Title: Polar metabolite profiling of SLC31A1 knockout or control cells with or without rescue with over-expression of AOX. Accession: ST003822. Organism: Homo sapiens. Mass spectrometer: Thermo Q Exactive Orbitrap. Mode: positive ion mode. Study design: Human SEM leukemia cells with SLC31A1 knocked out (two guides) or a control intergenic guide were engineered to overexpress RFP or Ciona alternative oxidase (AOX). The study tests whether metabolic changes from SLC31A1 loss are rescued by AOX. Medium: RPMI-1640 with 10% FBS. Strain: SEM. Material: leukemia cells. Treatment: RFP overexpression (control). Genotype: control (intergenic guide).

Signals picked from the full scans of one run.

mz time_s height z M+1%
501.028 728 3.5e4 - -
89.071 728 2.9e4 - -
227.212 728 2.6e4 - -
321.044 730 4.1e4 - -
251.047 730 2.7e4 - -
463.071 731 1.8e5 1 21
306.093 731 1.7e5 - -
328.074 731 5.9e4 - -
489.086 731 4.5e4 - -
539.120 731 4.2e4 - -
519.097 731 3.7e4 - -
367.049 731 3.7e4 - -
393.065 731 2.7e4 - -
407.042 733 3.8e5 1 12
423.016 733 6.9e4 - -
560.124 733 4.6e4 - -
578.134 733 4.2e4 - -
409.058 733 4.2e4 - -
290.269 733 3.5e4 - -
386.109 733 3.0e4 - -
542.118 733 2.6e4 - -
554.132 735 4.2e4 - -
531.098 735 3.7e4 - -
430.118 735 3.4e4 - -
460.203 735 2.8e4 - -
189.160 736 1.8e5 - -
500.125 736 3.0e4 - -
207.124 736 2.7e4 - -
721.502 736 2.6e4 - -
618.069 736 2.6e4 - -
171.186 738 4.3e4 - -
491.103 738 3.3e4 - -
559.088 738 2.4e4 - -
601.123 739 7.3e4 - -
284.197 739 4.8e4 - -
327.031 739 3.5e4 - -
402.043 739 3.4e4 - -
397.087 741 1.2e5 1 26
450.087 741 4.7e4 - -
396.091 741 4.1e4 - -
623.102 741 2.5e4 - -
433.059 742 5.9e4 - -
630.147 742 4.7e4 - -
541.104 742 2.7e4 - -
127.050 742 2.6e4 - -
280.114 742 2.5e4 - -
424.100 744 1.1e5 - -
528.119 744 3.3e4 - -
612.136 744 2.9e4 - -
589.100 745 3.0e4 - -
473.053 745 2.8e4 - -
595.112 745 2.7e4 - -
453.087 747 1.1e5 - -
475.069 747 9.6e4 1 22
405.064 747 4.8e4 - -
429.063 747 4.1e4 - -
511.091 747 3.7e4 - -
830.671 747 2.6e4 - -
116.071 748 3.1e5 - -
115.087 748 7.4e4 - -
170.118 748 4.3e4 - -
191.139 748 4.1e4 - -
433.038 748 3.9e4 - -
406.057 748 2.6e4 - -
369.248 750 1.1e5 - -
451.049 750 4.4e4 - -
445.058 750 4.4e4 - -
463.121 750 3.5e4 - -
473.031 750 2.8e4 - -
258.061 750 2.5e4 - -
339.054 751 3.4e5 1 11
446.094 751 2.1e5 1 15
384.112 751 7.3e4 - -
445.097 751 6.9e4 - -
411.053 751 4.8e4 - -
377.010 751 4.6e4 - -
423.076 751 4.4e4 - -
434.128 753 4.0e4 - -
345.043 753 3.8e4 - -
401.010 753 2.7e4 - -
406.097 755 1.3e5 1 17
408.112 755 8.4e4 - -
380.081 755 7.9e4 - -
451.071 755 3.3e4 - -
461.053 755 2.8e4 - -
429.086 755 2.6e4 - -
363.055 756 1.6e5 1 15
385.037 756 9.1e4 - -
549.109 756 3.7e4 - -
405.027 756 3.5e4 - -
830.586 756 3.1e4 - -
534.131 758 9.1e4 - -
561.101 758 2.5e4 - -
498.109 759 7.3e4 - -
377.031 759 4.9e4 - -
540.102 759 3.6e4 - -
535.093 759 3.5e4 - -
331.029 761 1.3e5 1 15
394.096 761 6.2e4 - -
405.008 761 6.0e4 - -
551.125 761 5.7e4 - -
503.064 761 5.5e4 - -
830.753 761 3.9e4 - -
591.116 761 2.6e4 - -
393.003 762 1.2e5 - -
598.067 762 7.6e4 - -
396.076 762 5.4e4 - -
230.113 762 4.8e4 - -
386.995 764 8.8e4 - -
348.055 764 3.0e4 - -
470.039 764 2.9e4 - -
347.071 767 1.7e5 - -
387.053 767 3.2e4 - -
416.082 767 3.1e4 - -
144.102 768 9.8e4 - -
600.139 768 3.9e4 - -
369.053 768 3.1e4 - -
161.129 770 2.6e5 1 10
552.121 770 4.4e4 - -
520.105 771 1.4e5 - -
398.072 771 3.2e4 - -
539.122 771 2.5e4 - -
539.086 773 3.7e4 - -
557.073 773 3.4e4 - -
547.093 773 3.4e4 - -
556.141 773 3.2e4 - -
521.075 773 2.6e4 - -
368.081 775 3.6e4 - -
533.114 776 4.2e4 - -
172.982 778 8.9e4 - -
102.074 778 2.6e4 - -
295.040 778 2.6e4 - -
190.993 778 2.5e4 - -
339.055 779 1.6e5 1 12
373.037 781 3.1e4 - -
391.047 782 4.7e4 - -
491.064 782 2.9e4 - -
172.097 782 2.6e4 - -
256.175 784 2.9e4 - -
386.092 784 2.8e4 - -
988.464 785 3.5e4 - -
160.133 785 3.4e4 - -
678.124 785 3.0e4 - -
425.083 785 2.6e4 - -
234.982 787 9.7e4 - -
457.058 787 4.3e4 - -
158.118 788 2.6e4 - -
338.071 790 1.5e5 1 13
343.026 790 1.0e5 - -
988.583 790 4.1e4 - -
988.702 792 6.7e4 - -
988.759 793 4.0e4 - -
411.052 793 2.8e4 - -
406.097 795 5.8e4 - -
514.104 795 3.3e4 - -
347.071 798 9.0e4 1 25
988.525 798 2.8e4 - -
128.954 799 2.5e5 - -
203.103 799 9.8e4 - -
388.021 799 6.9e4 - -
249.108 799 6.6e4 - -
382.013 799 3.9e4 - -
180.045 799 3.7e4 - -
166.050 799 3.7e4 - -
422.035 799 3.5e4 - -
174.205 799 2.6e4 - -
366.039 801 2.6e5 1 12
276.071 801 2.4e5 1 11
194.045 801 2.2e5 1 12
212.055 801 1.7e5 - -
286.055 801 1.5e5 1 12
258.061 801 1.1e5 - -
240.050 801 5.1e4 - -
339.102 801 4.2e4 - -
176.034 801 4.0e4 - -
687.105 801 3.8e4 - -
654.129 801 3.6e4 - -
152.034 801 3.5e4 - -
129.018 801 2.7e4 - -
156.029 801 2.6e4 - -
150.055 801 2.5e4 - -
380.129 802 6.7e4 - -
362.029 802 4.8e4 - -
660.170 802 4.2e4 - -
425.139 802 4.0e4 - -
407.054 802 3.6e4 - -
441.134 802 3.2e4 - -
400.052 802 2.8e4 - -
295.211 802 2.6e4 - -
204.087 802 2.5e4 - -
100.087 804 9.8e4 - -
100.112 804 9.3e4 - -
385.071 804 6.2e4 1 27
464.003 804 2.6e4 - -
456.098 805 7.1e4 - -
246.181 809 1.1e5 - -
365.008 809 2.7e4 - -
151.087 809 2.6e4 - -
443.043 809 2.5e4 - -
481.081 810 6.9e4 1 23
443.094 810 3.8e4 - -
136.100 813 4.6e4 - -
154.130 815 2.7e4 - -
90.094 816 3.8e4 - -
628.131 816 2.5e4 - -
154.124 818 9.9e4 - -
857.361 818 2.5e4 - -
137.116 819 4.7e4 - -
393.003 821 7.1e4 - -
714.638 821 6.0e4 - -
199.091 821 4.1e4 - -
84.081 821 3.4e4 - -
366.065 822 3.3e5 1 14
371.021 822 1.8e5 1 12
331.029 822 2.8e4 - -
412.071 824 5.3e4 - -
270.148 824 2.6e4 - -
313.018 824 2.5e4 - -
349.039 826 7.8e4 - -
714.554 826 5.7e4 - -
386.995 826 3.9e4 - -
394.096 826 3.0e4 - -
779.785 827 3.6e4 - -
419.042 827 2.6e4 - -
183.078 827 2.5e4 - -
714.721 829 6.9e4 - -
401.031 830 5.0e4 - -
952.624 832 2.5e4 - -
111.092 835 3.7e5 - -
343.026 835 7.6e4 - -
281.029 835 3.7e4 - -
396.075 835 2.7e4 - -
70.065 836 1.3e5 - -
779.967 836 2.6e4 - -
175.180 838 7.2e4 - -
779.421 838 6.0e4 - -
779.694 838 5.0e4 - -
321.044 838 5.0e4 - -
709.786 838 4.7e4 - -
565.062 838 2.7e4 - -
478.081 838 2.5e4 - -
102.055 839 3.7e5 - -
560.107 839 6.9e4 - -
484.092 839 3.3e4 - -
779.330 839 3.2e4 - -
112.095 839 3.0e4 - -
115.050 839 2.8e4 - -
155.107 839 2.8e4 - -
152.047 841 1.7e5 - -
185.135 841 6.4e4 - -
779.602 841 6.4e4 - -
445.977 841 2.7e4 - -
175.129 843 1.0e5 - -
157.108 843 6.4e4 - -
627.116 843 4.4e4 - -
116.071 844 1.5e5 - -
175.056 844 9.6e4 - -
249.108 844 7.4e4 - -
779.512 844 7.0e4 - -
221.003 844 4.2e4 - -
709.929 844 4.1e4 - -
857.260 844 3.3e4 - -
259.075 844 3.0e4 - -
175.144 844 2.8e4 - -
198.185 844 2.6e4 - -
122.084 844 2.5e4 - -
175.113 846 3.4e5 - -
219.083 846 1.6e5 - -
184.130 846 1.5e5 - -
175.109 846 1.2e5 - -
185.118 846 8.5e4 - -
218.186 846 8.0e4 - -
212.212 846 6.9e4 - -
179.090 846 5.2e4 - -
175.134 846 4.8e4 - -
393.290 846 4.3e4 - -
391.051 846 4.2e4 - -
179.064 846 3.0e4 - -
156.149 846 2.8e4 - -
130.097 847 3.4e5 1 5
70.065 847 2.1e5 - -
207.109 847 1.3e5 - -
167.104 847 1.0e5 - -
714.806 847 7.4e4 - -
75.075 847 6.3e4 - -
238.115 847 5.9e4 - -
229.091 847 5.5e4 - -
228.232 847 3.9e4 - -
213.075 847 3.8e4 - -
237.081 847 3.4e4 - -
74.023 847 3.2e4 - -
235.057 847 2.9e4 - -
237.170 847 2.7e4 - -
87.079 847 2.7e4 - -
401.070 847 2.6e4 - -
178.036 847 2.5e4 - -
175.181 849 1.0e5 - -
138.105 849 9.2e4 - -
253.096 849 8.4e4 - -
175.107 849 6.1e4 - -
175.059 849 6.0e4 - -
187.131 849 5.3e4 - -
175.090 849 4.5e4 - -
219.109 849 3.5e4 - -
114.055 849 3.2e4 - -
185.139 849 3.1e4 - -
205.086 849 3.0e4 - -
185.195 849 2.7e4 - -
248.123 849 2.7e4 - -
263.104 849 2.5e4 - -
185.136 850 8.0e4 - -
714.889 850 4.2e4 - -
160.097 850 2.8e4 - -
779.784 850 2.7e4 - -
175.125 852 1.6e5 - -
175.137 852 3.9e4 - -
159.096 852 3.0e4 - -
153.066 852 3.0e4 - -
277.200 852 2.9e4 - -
227.212 853 3.3e4 - -
429.064 853 2.5e4 - -
521.063 855 5.5e4 - -
237.196 855 3.0e4 - -
139.087 855 2.7e4 - -
434.333 855 2.6e4 - -
186.197 856 6.6e4 - -
828.418 856 3.2e4 - -
141.139 858 1.0e5 - -
113.071 858 3.1e4 - -
185.184 858 2.7e4 - -
509.076 858 2.6e4 - -
163.071 861 5.0e4 - -
491.065 863 2.9e4 - -
98.096 866 4.0e4 - -
193.134 866 2.4e4 - -
526.104 867 8.4e4 - -
710.359 867 3.9e4 - -
531.059 869 5.2e4 - -
202.108 869 2.4e4 - -
419.061 870 3.7e4 - -
311.179 872 4.2e4 - -
189.135 874 8.5e4 - -
210.197 880 5.0e4 - -
175.113 881 4.2e4 - -
222.112 881 3.0e4 - -
456.937 884 7.5e4 1 14
709.786 887 3.3e4 - -
257.933 889 5.9e4 - -
139.018 889 3.5e4 - -
156.102 891 2.6e4 - -
172.133 894 1.1e5 - -
129.066 894 4.0e4 - -
185.165 895 3.7e4 - -
505.063 898 4.6e4 - -
184.181 900 2.1e5 - -
159.149 900 5.2e4 - -
241.155 900 4.2e4 - -
709.929 900 3.6e4 - -
436.341 900 2.6e4 - -
709.786 905 2.7e4 - -
214.180 906 3.3e4 - -
552.102 906 3.0e4 - -
798.993 906 2.9e4 - -
498.109 909 5.3e4 1 28
503.064 912 2.5e4 - -
146.165 915 3.8e5 - -
234.918 917 1.4e5 - -
168.946 917 1.2e5 - -
440.942 917 1.2e5 - -
274.910 917 8.6e4 - -
156.948 917 8.2e4 - -
249.108 917 6.1e4 - -
226.937 917 2.6e4 - -
168.123 918 3.2e4 - -
827.918 918 2.5e4 - -
159.113 920 3.1e4 - -
200.165 925 2.7e4 - -
294.227 926 3.4e4 - -
273.254 926 2.5e4 - -
142.123 928 3.6e4 - -
289.248 929 2.7e4 - -
193.144 931 3.8e4 - -
710.216 932 2.4e4 - -
119.082 940 2.7e4 - -
206.114 954 4.2e4 - -
124.041 957 3.3e4 - -
557.053 959 2.7e4 - -
552.101 962 3.5e4 - -
322.909 967 5.8e4 - -
82.014 967 3.4e4 - -
162.087 970 3.3e4 - -
334.960 971 3.7e4 - -
311.944 973 3.2e4 - -
274.994 974 8.2e4 - -
166.086 974 2.5e4 - -
146.092 978 3.1e4 - -
280.983 979 5.2e4 - -
346.981 979 3.8e4 - -
165.071 982 2.7e4 - -
158.081 985 3.3e4 - -
